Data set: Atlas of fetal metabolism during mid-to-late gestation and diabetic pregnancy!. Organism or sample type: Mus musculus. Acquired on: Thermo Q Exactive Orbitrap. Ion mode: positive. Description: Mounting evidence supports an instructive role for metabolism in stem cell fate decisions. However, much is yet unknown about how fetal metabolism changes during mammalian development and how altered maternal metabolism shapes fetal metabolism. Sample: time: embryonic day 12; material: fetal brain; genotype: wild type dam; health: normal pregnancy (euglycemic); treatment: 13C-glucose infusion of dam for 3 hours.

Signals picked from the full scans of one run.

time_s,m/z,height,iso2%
131,188.136,1.4e5,-
131,188.061,1.1e5,-
131,200.128,1.0e5,-
131,125.071,8.5e4,-
131,358.232,5.7e4,-
134,124.112,2.3e5,-
134,143.081,1.5e5,-
134,131.118,1.5e5,-
134,205.154,1.1e5,-
134,170.143,1.0e5,-
134,199.180,9.6e4,-
137,188.158,1.7e5,-
137,304.210,1.1e5,-
137,172.152,9.8e4,-
137,343.314,8.7e4,-
137,377.344,6.8e4,-
137,100.076,6.6e4,-
137,112.087,6.0e4,-
140,381.296,1.1e5,-
140,170.140,1.1e5,-
140,146.072,1.1e5,-
140,375.247,9.3e4,-
140,170.124,8.0e4,-
140,314.323,6.1e4,-
143,188.155,1.7e5,-
143,283.228,1.3e5,-
143,192.122,1.1e5,-
143,120.055,9.2e4,-
143,86.060,8.2e4,-
143,579.367,7.1e4,-
146,192.068,1.4e5,-
146,170.093,1.3e5,-
146,218.174,5.3e4,-
146,332.330,5.1e4,-
146,189.112,5.1e4,-
146,148.042,4.9e4,-
146,330.169,4.5e4,-
150,188.099,1.7e5,-
150,280.318,6.9e4,-
150,161.092,6.8e4,-
150,283.337,6.7e4,-
150,297.123,5.9e4,-
150,208.190,4.5e4,-
152,146.980,2.5e5,-
152,404.326,1.3e5,-
152,123.040,8.3e4,-
152,254.147,8.0e4,-
152,257.148,7.1e4,-
152,123.070,5.7e4,-
152,123.018,5.4e4,-
155,215.158,1.1e5,-
155,159.112,6.6e4,-
155,170.125,6.5e4,-
155,509.183,5.8e4,-
155,155.081,5.3e4,-
155,154.049,3.9e4,-
155,310.175,3.8e4,-
155,132.102,3.4e4,-
159,188.196,1.7e5,-
159,170.175,1.0e5,-
159,247.173,8.3e4,-
159,233.185,7.7e4,-
159,635.330,6.3e4,-
159,212.083,5.5e4,-
159,124.052,4.3e4,-
159,102.055,4.1e4,-
159,190.135,3.9e4,-
159,83.061,2.8e4,-
162,219.169,1.4e5,-
162,188.119,1.3e5,-
162,203.183,9.3e4,-
162,247.110,8.2e4,-
162,189.124,6.0e4,-
162,248.169,4.6e4,-
162,150.058,4.6e4,-
162,421.196,4.4e4,-
162,434.194,3.4e4,-
162,179.063,3.3e4,-
162,194.138,2.2e4,-
165,188.058,1.9e5,-
165,170.057,1.1e5,-
165,188.137,1.0e5,-
165,250.093,9.7e4,-
165,139.075,9.5e4,-
165,234.133,9.4e4,-
165,226.083,8.8e4,-
165,147.076,8.4e4,-
165,123.020,5.2e4,-
165,235.117,2.9e4,-
165,191.110,2.7e4,-
168,200.139,2.3e5,-
168,146.027,1.3e5,-
168,188.092,7.7e4,-
168,244.263,5.4e4,-
168,266.137,3.1e4,-
168,286.175,2.9e4,-
168,173.080,2.7e4,-
168,259.164,2.6e4,-
171,139.050,6.8e4,-
171,304.299,6.6e4,-
171,282.339,5.9e4,-
171,157.133,4.4e4,-
171,219.133,3.7e4,-
171,138.091,3.1e4,-
171,432.236,3.0e4,-
171,205.126,2.6e4,-
171,804.550,2.3e4,-
174,196.094,6.4e4,-
174,212.015,3.8e4,-
174,136.021,3.7e4,-
174,169.060,3.2e4,-
174,85.028,2.8e4,-
174,180.159,2.3e4,-
174,219.018,1.9e4,-
177,236.167,1.5e5,-
177,150.055,7.8e4,-
177,277.175,4.8e4,-
177,124.039,3.8e4,-
177,139.017,3.6e4,-
177,170.126,3.2e4,-
177,703.571,2.3e4,-
181,286.102,7.9e4,-
181,232.191,4.9e4,-
181,140.034,4.3e4,-
181,378.070,2.7e4,-
181,377.144,2.4e4,-
181,446.194,2.1e4,-
184,240.101,2.0e5,-
184,232.142,4.5e4,-
184,232.144,4.4e4,-
184,236.072,3.0e4,-
184,224.185,2.9e4,-
184,154.061,2.9e4,-
184,229.081,2.8e4,-
184,148.133,2.4e4,-
184,110.096,1.6e4,-
187,283.103,1.3e5,-
187,206.081,9.0e4,-
187,151.061,7.3e4,-
187,170.081,5.4e4,-
187,312.129,5.0e4,-
187,245.117,2.0e4,-
187,141.113,2.0e4,-
187,462.150,1.9e4,-
187,260.159,1.7e4,-
190,220.031,1.1e5,-
190,134.081,1.0e5,-
190,220.155,9.3e4,-
190,212.012,8.9e4,-
190,232.061,5.4e4,-
190,383.216,5.2e4,-
190,282.408,5.0e4,-
190,165.086,3.3e4,-
190,220.132,3.1e4,-
190,305.123,2.9e4,-
190,401.246,2.5e4,-
193,258.073,1.0e5,-
193,184.096,9.9e4,-
193,220.151,9.5e4,-
193,220.108,9.4e4,-
193,220.079,7.7e4,-
193,212.058,6.3e4,-
193,453.186,6.2e4,-
193,203.102,2.9e4,-
193,274.164,2.7e4,-
193,256.058,2.3e4,-
193,211.144,2.2e4,-
193,74.097,1.4e4,-
196,220.082,9.2e4,-
196,464.204,6.1e4,-
196,207.158,4.0e4,-
196,217.081,3.4e4,-
196,390.222,2.9e4,-
196,256.117,2.9e4,-
196,323.094,1.6e4,-
200,202.107,2.5e5,-
200,461.209,7.2e4,-
200,113.035,5.2e4,-
200,221.115,4.6e4,-
200,74.060,3.1e4,-
200,324.183,2.8e4,-
200,264.081,2.3e4,-
200,416.027,1.7e4,-
200,346.160,1.7e4,-
200,257.112,1.5e4,-
200,238.179,1.4e4,-
200,196.016,1.4e4,-
203,246.113,9.0e4,-
203,212.130,7.2e4,-
203,150.112,5.6e4,-
203,479.190,5.0e4,-
203,232.117,4.7e4,-
203,186.123,3.7e4,-
203,220.160,1.8e4,-
203,234.150,1.5e4,-
203,413.336,1.3e4,-
203,245.095,1.3e4,-
206,182.056,6.5e4,-
206,220.207,5.9e4,-
206,220.073,2.7e4,-
